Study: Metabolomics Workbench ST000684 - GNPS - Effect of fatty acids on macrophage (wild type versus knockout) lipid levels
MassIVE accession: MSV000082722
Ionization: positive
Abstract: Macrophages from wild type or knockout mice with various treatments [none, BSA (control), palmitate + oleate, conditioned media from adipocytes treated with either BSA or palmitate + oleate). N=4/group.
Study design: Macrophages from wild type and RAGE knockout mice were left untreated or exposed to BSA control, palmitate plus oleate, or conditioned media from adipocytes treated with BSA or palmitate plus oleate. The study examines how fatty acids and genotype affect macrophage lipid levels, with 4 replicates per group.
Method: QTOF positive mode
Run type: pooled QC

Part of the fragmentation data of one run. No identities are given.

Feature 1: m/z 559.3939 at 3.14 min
<mass_to_charge>559.3954 59.0626 412.3082 541.4500 499.1762 412.3173 139.1137 123.0444 119.0867</mass_to_charge>
<rel>100 14 6 3 3 1 1 1 1</rel>

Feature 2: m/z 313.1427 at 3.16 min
<mass_to_charge>149.0217 91.0547 313.1434 205.0882 239.0712 281.2325 65.0392</mass_to_charge>
<rel>100 57 42 23 4 3 3</rel>

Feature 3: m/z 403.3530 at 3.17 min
<mass_to_charge>403.3521 59.0619 386.3259 385.3344 174.1461 368.3267 175.1516 244.1796 177.1300 209.1629 185.0766 385.3541 367.3630 181.1565 269.2513 55.0585 386.1844 386.3037</mass_to_charge>
<rel>100 50 18 15 10 10 6 5 5 5 4 4 4 3 3 3 3 3</rel>

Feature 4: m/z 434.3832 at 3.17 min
<mass_to_charge>417.3555 399.3290 417.2523 149.0823 167.0882 353.3167 381.3105 374.2471 75.0463 119.0872 213.1437 289.2945 145.9755 181.9535 95.0870 131.0690 83.0832</mass_to_charge>
<rel>100 81 8 8 7 6 4 4 4 3 3 3 2 2 2 2 2</rel>

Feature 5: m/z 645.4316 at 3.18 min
<mass_to_charge>301.1393 645.4367 367.2865 301.0796 585.4068 498.3897 628.4573</mass_to_charge>
<rel>100 20 7 6 3 3 2</rel>

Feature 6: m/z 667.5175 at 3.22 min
<mass_to_charge>667.5181 607.4927 323.2253 309.2092 383.2454 552.5092 365.2364 607.4127 367.2869 353.2284 649.4299</mass_to_charge>
<rel>100 28 23 18 4 4 1 1 1 1 1</rel>

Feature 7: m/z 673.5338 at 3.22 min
<mass_to_charge>329.2421 673.5312 367.2808 613.5037 389.2641 638.4708</mass_to_charge>
<rel>100 85 16 9 4 4</rel>

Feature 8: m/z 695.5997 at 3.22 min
<mass_to_charge>351.3061 695.6001 580.5375 350.3028 635.4078 677.4484 59.0623</mass_to_charge>
<rel>100 32 25 5 4 4 2</rel>

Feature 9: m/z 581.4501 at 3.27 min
<mass_to_charge>581.4520 302.1440 59.0626 303.1459 301.1389 219.1718 220.1784 563.3702 521.2575 521.3140 461.1555</mass_to_charge>
<rel>100 16 12 12 12 2 2 1 1 1 1</rel>

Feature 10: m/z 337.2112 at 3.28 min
<mass_to_charge>59.0625 337.2109 279.0976 236.1429 320.3056</mass_to_charge>
<rel>100 52 4 2 2</rel>

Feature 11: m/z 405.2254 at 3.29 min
<mass_to_charge>405.2305 323.2249 320.2475 345.1999 364.2185 370.2826 363.1875 322.2304 59.0616 324.2697 174.1309 387.3463 322.2130 88.1078 109.0688 346.2753 282.0488</mass_to_charge>
<rel>100 58 9 8 7 5 5 4 4 4 4 3 3 2 1 1 1</rel>

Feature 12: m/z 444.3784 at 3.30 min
<mass_to_charge>444.3808 59.0631 324.2263 427.3752 395.3188 409.3711 323.2186 384.2536 185.1201 395.3536 427.3170 377.3458 74.0963 342.2562 367.3347 427.4011 380.3035 426.3168</mass_to_charge>
<rel>100 29 22 10 8 8 8 7 6 5 4 4 4 3 3 2 2 2</rel>

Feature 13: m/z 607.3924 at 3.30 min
<mass_to_charge>607.3989 301.1364 329.2398 547.2490 323.2268 237.1428 589.4347 549.3558 59.0612 329.1514 323.3135 237.1167 572.4224</mass_to_charge>
<rel>100 35 24 7 5 4 4 4 2 2 2 2 1</rel>

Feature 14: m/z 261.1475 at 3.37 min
<mass_to_charge>98.9754 160.0449 139.9971 141.0051 201.0187 159.0321 159.0012 160.0333 201.0618 168.0719 244.1957 99.9776 244.1844 226.1790 54.9852 81.0738 160.0021</mass_to_charge>
<rel>100 48 41 41 32 27 27 21 20 15 13 11 9 8 8 5 4</rel>

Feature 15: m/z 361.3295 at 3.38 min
<mass_to_charge>301.1427 163.0737 164.0766 302.1421 344.1570 344.3209 240.9892 164.0858 105.0356 256.9947 301.0392 301.2204 106.0370 119.0760 194.1939 344.1788 75.0469 111.1163</mass_to_charge>
<rel>100 56 36 33 32 18 15 9 9 8 6 6 6 5 5 5 4 4</rel>

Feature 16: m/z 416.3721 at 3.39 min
<mass_to_charge>416.3686 399.3363 381.3404 381.3178 175.0218 367.2850 111.0438 283.2595 129.0548 171.1148 119.0840 399.2619 174.1440 123.1134 255.2080 363.3114 367.3224 88.1123</mass_to_charge>
<rel>100 61 24 13 10 6 6 6 6 5 4 4 4 4 3 3 2 2</rel>

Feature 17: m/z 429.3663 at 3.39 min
<mass_to_charge>429.3683 59.0620 412.3408 380.3169 383.3175 194.1063 394.2465 379.3409 412.2558 411.2763 394.3628 184.0712 215.1299 85.1004 301.1384</mass_to_charge>
<rel>100 62 11 11 4 3 3 3 2 2 2 2 2 1 1</rel>

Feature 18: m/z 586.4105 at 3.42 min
<mass_to_charge>569.3802 439.3452 119.0834 411.3190 435.3080 551.4237 273.2630 411.3444 135.0764 281.1407 313.2677 327.1835 299.1395 287.2370 147.0686 551.4581 551.5045 196.1421</mass_to_charge>
<rel>100 19 14 8 6 6 5 5 4 4 4 3 3 3 2 2 2 2</rel>

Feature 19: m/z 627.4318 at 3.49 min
<mass_to_charge>627.4406 285.1655 349.3265 413.2741 59.0624 609.4590 610.4490 301.1473 237.0997 219.1746 348.3242 567.3460 610.3854 565.2343 542.3235 155.0354 349.3508 349.0554</mass_to_charge>
<rel>100 19 13 10 6 3 2 2 2 2 2 2 2 2 2 1 1 1</rel>

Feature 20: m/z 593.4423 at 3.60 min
<mass_to_charge>593.4368 584.9299 585.4362 576.3899 89.0596 133.0852 576.3566 279.1610 177.1110 533.3211 576.3320 591.3713 458.8009 477.3219 205.0806 221.1343 149.0212 533.2203</mass_to_charge>
<rel>100 14 6 4 4 4 3 3 3 3 2 2 2 2 2 2 2 2</rel>

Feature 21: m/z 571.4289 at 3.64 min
<mass_to_charge>571.4301 413.2662 562.9125 177.1130 59.0632 89.0604 527.2214 453.3724 293.2032 563.4041 133.0833 428.2605 554.4228 398.2491 221.1272 381.3190 562.9615 554.4610</mass_to_charge>
<rel>100 27 22 5 5 4 4 4 3 3 3 3 3 2 2 2 2 2</rel>

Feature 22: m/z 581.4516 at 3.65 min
<mass_to_charge>302.1474 301.1432 303.1422 59.0625 423.3272 521.2484 521.2781 507.2448 302.0801 223.1012 303.1576 565.2647 545.5092 546.3842 180.9791 563.4808 564.4427 302.1251</mass_to_charge>
<rel>100 100 87 80 28 27 18 17 13 12 12 11 11 9 8 7 7 6</rel>

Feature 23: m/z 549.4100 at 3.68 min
<mass_to_charge>549.4167 489.2530 540.9081 317.1090 532.2772 532.1595 177.1138 531.4532 414.7511 204.9750 133.0855 265.1629 119.0823 541.4022 532.3727 273.1098 406.2481 532.3004</mass_to_charge>
<rel>100 40 23 19 12 8 8 7 7 7 6 5 4 3 3 3 3 3</rel>

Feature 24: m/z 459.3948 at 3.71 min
<mass_to_charge>459.3910 59.0621 301.1406 69.0469 442.3542 424.3951 88.1156 441.3859 399.3228 442.3233 410.3772 391.2734 403.2276 391.3002 347.1696 441.2607 424.3697 181.0795</mass_to_charge>
<rel>100 52 17 9 7 5 3 3 3 2 2 2 2 2 2 1 1 1</rel>

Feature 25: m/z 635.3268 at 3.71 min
<mass_to_charge>635.3227 579.2623 523.2008 467.1379 219.1727 361.0969 163.1125 271.2026 279.1220 223.0500 417.1646 335.1703 618.4353 241.1946 575.3334 357.2614 575.4529</mass_to_charge>
<rel>100 18 14 6 5 2 2 2 1 1 1 1 1 1 1 1 1</rel>

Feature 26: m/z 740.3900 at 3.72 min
<mass_to_charge>413.2660 88.1126 414.2706 625.5129 722.4500 382.2789 655.3231 304.0924 723.4765 699.2147 722.4706 350.3242 722.5054 699.2797 682.4449 599.5193 414.2418 723.4940</mass_to_charge>
<rel>100 71 53 49 41 18 16 16 15 15 14 14 12 12 12 10 9 9</rel>

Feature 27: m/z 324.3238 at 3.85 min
<mass_to_charge>324.3253 149.0229 279.1583 205.0844 223.1054 282.1802 86.0979 289.1649 242.2461 181.0583 279.0935 139.0155 307.2401 307.1981 306.2057 307.1596</mass_to_charge>
<rel>100 18 14 7 3 3 2 2 2 1 1 1 1 1 1 1</rel>

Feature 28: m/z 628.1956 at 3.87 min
<mass_to_charge>371.1004 355.0698 628.1931 445.1184 223.0626 266.9985 281.0500 341.0156 429.0882 593.1567 297.0812 207.0316 611.1682 241.0723 389.1134 73.0480</mass_to_charge>
<rel>100 91 73 29 25 20 20 19 15 8 8 7 6 3 2 2</rel>

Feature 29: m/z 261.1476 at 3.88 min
<mass_to_charge>98.9753 160.0007 159.0320 140.0001 99.9777 201.0639 141.0046 160.0360 226.1810 158.9931 178.0577 54.9934 219.0401 208.1772 180.9723 111.0849 226.1478 201.0232</mass_to_charge>
<rel>100 39 33 32 30 29 26 24 15 14 12 10 9 9 8 7 7 7</rel>

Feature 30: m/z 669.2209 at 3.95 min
<mass_to_charge>669.2236 59.0628 279.0943 219.1734 596.3688 413.2542 652.4820 608.9526 391.3162 652.4019 279.1523 279.1773 554.5071 554.5237 607.2959 544.7919 652.4597 652.4292</mass_to_charge>
<rel>100 16 4 4 3 3 2 2 2 1 1 1 1 1 1 1 1 1</rel>
